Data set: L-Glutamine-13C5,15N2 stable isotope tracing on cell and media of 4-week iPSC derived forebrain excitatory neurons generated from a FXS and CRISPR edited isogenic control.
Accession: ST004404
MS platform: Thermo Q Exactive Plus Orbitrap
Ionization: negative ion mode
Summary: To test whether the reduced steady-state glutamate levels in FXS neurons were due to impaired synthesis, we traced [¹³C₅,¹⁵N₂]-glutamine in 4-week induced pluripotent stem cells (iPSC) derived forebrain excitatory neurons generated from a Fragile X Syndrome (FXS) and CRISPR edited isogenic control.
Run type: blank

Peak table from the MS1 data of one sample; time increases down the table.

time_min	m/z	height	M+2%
11.43	240.100	6.4e4	-
11.43	244.120	6.1e4	-
11.43	256.121	6.0e4	-
11.43	238.085	6.0e4	-
11.43	280.096	5.9e4	-
11.46	122.975	9.9e4	-
11.53	144.066	8.6e4	-
11.53	155.946	5.8e4	-
11.55	113.023	4.3e5	-
11.55	131.081	8.2e4	-
11.67	228.089	7.3e4	-
11.70	315.849	8.6e4	-
11.70	126.904	6.4e4	-
11.72	239.871	2.6e5	-
11.72	246.930	1.1e5	-
11.75	130.040	6.1e5	-
11.75	136.051	6.0e5	-
11.75	121.051	5.9e5	-
11.75	92.024	5.6e5	-
11.75	157.051	5.3e5	-
11.75	159.067	4.8e5	-
11.75	175.062	4.6e5	-
11.75	90.008	4.4e5	-
11.75	107.024	3.8e5	-
11.75	186.078	3.6e5	-
11.75	189.077	3.6e5	-
11.75	108.019	3.4e5	-
11.75	187.062	3.0e5	-
11.75	172.062	2.9e5	-
11.75	160.051	2.8e5	-
11.75	110.035	2.8e5	-
11.75	202.073	2.8e5	-
11.75	119.024	2.7e5	-
11.75	149.046	2.7e5	-
11.75	144.056	2.7e5	-
11.75	146.035	2.7e5	-
11.75	236.870	2.6e5	-
11.75	173.046	2.4e5	-
11.75	133.040	2.3e5	-
11.75	116.024	2.3e5	-
11.75	198.078	2.2e5	-
11.75	177.077	2.2e5	-
11.75	190.073	2.0e5	-
11.75	150.030	1.9e5	-
11.75	184.062	1.9e5	-
11.75	164.046	1.8e5	-
11.75	201.078	1.8e5	-
11.75	210.078	1.6e5	-
11.75	178.061	1.5e5	-
11.75	228.089	1.5e5	-
11.75	174.066	1.3e5	-
11.75	147.030	1.3e5	-
11.75	225.089	1.2e5	-
11.75	135.030	1.2e5	-
11.75	138.030	1.2e5	-
11.75	161.082	1.2e5	-
11.75	203.093	1.2e5	-
11.75	196.062	1.2e5	-
11.75	140.045	1.1e5	-
11.75	159.030	1.0e5	-
11.75	232.084	9.7e4	-
11.75	243.100	9.3e4	-
11.75	229.084	8.4e4	-
11.75	241.084	8.0e4	-
11.75	180.077	7.9e4	-
11.75	242.105	7.8e4	-
11.75	226.073	7.6e4	-
11.75	98.035	7.6e4	-
11.75	224.094	6.7e4	-
11.75	230.068	6.7e4	-
11.75	244.084	6.6e4	-
11.75	257.116	6.4e4	-
11.75	255.100	8.1e4	-
11.75	240.089	6.6e4	-
11.77	162.893	8.7e4	-
11.77	230.104	7.9e4	-
11.77	159.893	7.3e4	-
11.77	223.073	6.2e4	-
11.78	238.870	4.8e5	-
11.78	234.872	4.1e5	-
11.80	242.873	2.8e5	-
11.80	316.848	7.9e4	-
11.80	160.892	7.0e4	-
11.80	312.850	6.9e4	76
11.82	237.871	4.4e5	-
11.82	318.848	1.0e5	-
11.89	166.053	4.2e5	-
11.94	362.023	1.2e5	5
11.96	178.933	6.6e4	-
11.96	135.970	6.3e4	-
11.99	140.965	1.2e5	-
12.04	237.091	5.1e5	-
12.04	198.954	6.5e4	-
12.09	144.056	5.1e5	-
12.09	214.073	3.9e5	-
12.09	210.078	2.8e5	-
12.09	228.089	2.8e5	-
12.09	196.062	2.5e5	-
12.09	89.013	2.5e5	-
12.09	225.089	2.4e5	-
12.09	117.019	2.4e5	-
12.09	203.093	2.1e5	-
12.09	158.071	2.0e5	-
12.09	135.030	1.9e5	-
12.09	203.057	1.9e5	-
12.09	243.100	1.8e5	-
12.09	241.084	1.8e5	-
12.09	229.084	1.8e5	-
12.09	230.105	1.7e5	-
12.09	226.073	1.7e5	-
12.09	217.073	1.5e5	-
12.09	211.073	1.5e5	-
12.09	213.078	1.5e5	-
12.09	147.055	1.5e5	-
12.09	148.062	1.5e5	-
12.09	242.105	1.4e5	-
12.09	240.089	1.2e5	-
12.09	239.106	1.2e5	-
12.09	197.083	1.1e5	-
12.09	220.084	1.1e5	-
12.09	182.046	1.1e5	-
12.09	224.094	1.1e5	-
12.09	269.116	1.1e5	-
12.09	251.105	1.0e5	-
12.09	246.100	1.0e5	-
12.09	223.074	1.0e5	-
12.09	257.116	9.8e4	-
12.09	217.084	9.1e4	-
12.09	188.082	8.8e4	-
12.09	231.088	8.5e4	-
12.09	282.111	8.3e4	-
12.09	268.096	8.2e4	-
12.09	273.111	8.1e4	-
12.09	227.068	8.1e4	-
12.09	252.100	7.6e4	-
12.09	259.095	7.2e4	-
12.09	271.095	7.1e4	-
12.09	231.100	7.0e4	-
12.09	266.116	6.9e4	-
12.09	234.100	6.9e4	-
12.09	256.084	6.7e4	-
12.09	242.068	6.7e4	-
12.09	226.110	6.7e4	-
12.09	264.101	6.6e4	-
12.09	238.085	6.5e4	-
12.09	260.115	6.4e4	-
12.09	270.111	6.2e4	-
12.09	131.043	6.2e4	-
12.09	222.078	6.1e4	-
12.09	238.073	6.0e4	-
12.09	226.085	6.0e4	-
12.11	93.033	4.1e5	-
12.11	155.946	6.5e4	-
12.11	109.076	6.4e4	-
12.13	113.023	4.0e5	-
12.13	103.034	5.8e4	-
12.16	108.019	6.1e5	-
12.16	93.008	5.9e5	-
12.16	187.062	5.8e5	-
12.16	95.024	5.8e5	-
12.16	110.035	5.4e5	-
12.16	82.040	5.4e5	-
12.16	172.062	5.3e5	-
12.16	160.051	4.9e5	-
12.16	149.046	4.8e5	-
12.16	173.046	4.8e5	-
12.16	119.024	4.8e5	-
12.16	137.035	4.7e5	-
12.16	202.073	4.7e5	-
12.16	125.034	4.5e5	-
12.16	146.035	4.5e5	-
12.16	177.077	4.4e5	-
12.16	99.019	4.4e5	-
12.16	116.024	4.3e5	-
12.16	198.078	4.2e5	-
12.16	173.082	3.8e5	-
12.16	97.039	3.7e5	-
12.16	164.046	3.7e5	-
12.16	146.071	3.7e5	-
12.16	216.089	3.6e5	-
12.16	111.055	3.6e5	-
12.16	138.066	3.5e5	-
12.16	190.073	3.4e5	-
12.16	111.019	3.3e5	-
12.16	184.062	3.3e5	-
12.16	152.046	3.3e5	-
12.16	201.078	3.2e5	-
12.16	150.030	3.2e5	-
12.16	135.055	3.1e5	-
12.16	117.019	3.0e5	-
12.16	166.061	3.0e5	-
12.16	123.019	2.9e5	-
12.16	108.055	2.9e5	-
12.16	139.050	2.9e5	-
12.16	174.066	2.9e5	-
12.16	158.046	2.8e5	-
12.16	191.057	2.8e5	-
12.16	94.003	2.7e5	-
12.16	120.019	2.7e5	-
12.16	178.061	2.6e5	-
12.16	134.071	2.6e5	-
12.16	113.034	2.6e5	-
12.16	114.018	2.5e5	-
12.16	188.057	2.5e5	-
12.16	183.067	2.4e5	-
12.16	147.030	2.4e5	-
12.16	138.030	2.4e5	-
12.16	185.082	2.4e5	-
12.16	213.089	2.4e5	-
12.16	212.094	2.3e5	-
12.16	204.089	2.3e5	-
12.16	151.050	2.3e5	-
12.16	119.060	2.3e5	-
12.16	156.056	2.2e5	-
12.16	96.008	2.2e5	-
12.16	158.035	2.2e5	-
12.16	174.078	2.1e5	-
12.16	135.030	2.1e5	-
12.16	205.073	2.1e5	-
12.16	193.072	2.1e5	-
12.16	159.030	2.1e5	-
12.16	200.094	2.1e5	-
12.16	140.045	2.0e5	-
12.16	96.055	2.0e5	-
12.16	160.062	2.0e5	-
12.16	165.077	2.0e5	-
12.16	200.057	2.0e5	-
12.16	127.050	2.0e5	-
12.16	161.082	1.9e5	-
12.16	199.062	1.9e5	-
12.16	191.093	1.9e5	-
12.16	164.082	1.9e5	-
12.16	142.040	1.9e5	-
12.16	135.067	1.8e5	-
12.16	169.051	1.8e5	-
12.16	162.078	1.7e5	-
12.16	135.019	1.6e5	-
12.16	176.082	1.6e5	-
12.16	151.061	1.6e5	-
12.16	199.073	1.6e5	-
12.16	137.046	1.6e5	-
12.16	162.030	1.5e5	-
12.16	177.041	1.5e5	-
12.16	185.046	1.5e5	-
12.16	98.035	1.5e5	-
12.16	149.035	1.4e5	-
12.16	104.024	1.4e5	-
12.16	219.088	1.4e5	-
12.16	176.057	1.4e5	-
12.16	117.045	1.4e5	-
12.16	76.003	1.4e5	-
12.16	218.068	1.3e5	-
12.16	115.029	1.3e5	-
12.16	84.019	1.3e5	-
12.16	188.093	1.3e5	-
12.16	189.041	1.3e5	-
12.16	212.057	1.2e5	-
12.16	141.066	1.2e5	-
12.16	144.019	1.2e5	-
12.16	100.003	1.2e5	-
12.16	153.030	1.2e5	-
12.16	146.046	1.1e5	-
12.16	215.093	1.1e5	-
12.16	155.045	1.1e5	-
12.16	141.030	1.1e5	-
12.16	79.029	1.1e5	-
12.16	115.014	1.1e5	-
12.16	97.003	1.1e5	-
12.16	123.030	1.0e5	-
12.16	126.030	1.0e5	-
12.16	94.040	1.0e5	-
12.16	72.992	1.0e5	-
12.16	207.088	9.8e4	-
12.16	218.104	9.6e4	-
12.16	186.067	9.5e4	-
12.16	182.056	9.4e4	-
12.16	168.041	9.3e4	-
12.16	174.041	9.2e4	-
12.16	76.987	9.0e4	-
12.16	93.044	8.6e4	-
12.16	153.066	8.6e4	-
12.16	149.082	8.5e4	-
12.16	178.073	8.3e4	-
12.16	126.019	8.3e4	-
12.16	206.068	8.3e4	-
12.16	192.077	8.3e4	-
12.16	140.034	8.0e4	-
12.16	137.071	7.9e4	-
12.16	139.014	7.4e4	-
12.16	215.068	6.9e4	-
12.16	149.071	6.9e4	-
12.16	125.071	6.7e4	-
12.16	152.082	6.4e4	-
12.16	204.077	6.0e4	-
12.16	267.100	9.0e4	-
12.16	253.085	7.2e4	-
12.18	176.046	2.0e5	-
12.18	155.035	1.7e5	-
12.18	172.051	1.6e5	-
12.18	255.100	1.5e5	-
12.18	118.004	1.5e5	-
12.18	232.084	1.4e5	-
12.18	244.084	1.4e5	-
12.18	190.062	1.4e5	-
12.18	180.077	1.4e5	-
12.18	170.046	1.4e5	-
12.18	167.057	1.0e5	-
12.18	227.105	9.9e4	-
12.18	230.068	9.9e4	-
12.18	95.060	8.8e4	-
12.18	201.089	7.8e4	-
12.18	229.073	7.7e4	-
12.18	222.078	7.4e4	-
12.18	258.100	7.1e4	-
12.18	285.111	6.9e4	-
12.18	221.068	6.2e4	-
12.18	249.089	6.1e4	-
12.18	239.069	5.8e4	-
12.21	157.097	5.9e4	-
12.25	159.113	2.6e5	-
12.25	171.113	9.0e4	-
12.25	135.029	8.5e4	-
12.25	183.113	7.7e4	-
12.28	211.106	1.9e5	-
12.28	285.123	1.9e5	30
12.28	119.034	9.4e4	-
12.28	289.126	8.7e4	-
12.30	249.145	3.2e5	-
12.37	136.050	4.7e5	-
12.37	188.057	1.3e5	-
12.37	214.073	1.2e5	-
12.37	158.046	1.1e5	-
12.37	150.030	1.0e5	-
12.37	178.061	9.4e4	-
12.37	174.066	9.2e4	-
12.37	165.018	9.0e4	-
12.37	165.077	7.9e4	-
12.37	140.045	7.1e4	-
12.37	203.093	6.8e4	-
12.37	177.041	6.5e4	-
12.40	108.019	2.1e5	-
12.40	202.073	1.7e5	-
12.42	209.009	1.5e5	-
12.45	131.035	4.6e5	-
12.45	136.050	3.2e5	-
12.45	160.051	1.8e5	-
12.45	173.046	1.6e5	-
12.45	116.024	1.4e5	-
12.45	216.089	1.4e5	-
12.45	201.077	1.3e5	-
12.45	225.089	1.1e5	-
12.45	210.078	9.7e4	-
12.45	228.089	9.2e4	-
12.45	89.013	8.2e4	-
12.45	200.057	7.8e4	-
12.45	174.078	7.4e4	-
12.45	213.089	7.4e4	-
12.45	138.030	7.0e4	-
12.45	243.100	6.4e4	-
12.45	191.093	6.1e4	-
12.45	185.046	5.8e4	-
12.45	213.078	5.8e4	-
12.47	395.251	3.5e5	-
12.47	236.105	1.1e5	-
12.47	114.018	8.7e4	-
12.47	238.128	6.9e4	-
12.47	145.090	6.7e4	-
12.49	169.097	3.6e5	-
12.49	219.066	8.8e4	-
12.52	152.072	1.5e5	-
12.52	145.102	7.3e4	-
12.52	265.057	9.6e4	-
12.54	185.090	4.5e5	-
12.54	203.088	2.3e5	-
12.54	291.055	1.6e5	-
12.54	243.081	1.4e5	-
12.54	191.019	1.3e5	-
12.54	331.184	1.3e5	-
12.54	325.162	1.3e5	-
12.54	411.199	1.1e5	-
12.54	353.178	9.2e4	-
12.54	251.063	9.0e4	-
12.57	319.064	5.7e5	-
12.57	314.190	1.1e5	-
12.57	371.177	7.3e4	-
12.59	151.117	1.5e5	-
12.59	321.167	1.2e5	-
12.59	146.094	1.0e5	-
12.59	230.076	9.1e4	-
12.59	419.150	7.0e4	-
12.59	474.195	5.9e4	-
12.62	237.124	4.5e5	-
12.64	294.179	1.6e5	-
12.64	221.154	1.4e5	-
12.64	145.086	7.0e4	-
12.66	187.062	3.7e5	-
12.66	146.035	3.1e5	-
12.66	214.073	2.3e5	-
12.66	158.046	2.1e5	-
12.66	228.089	1.8e5	-
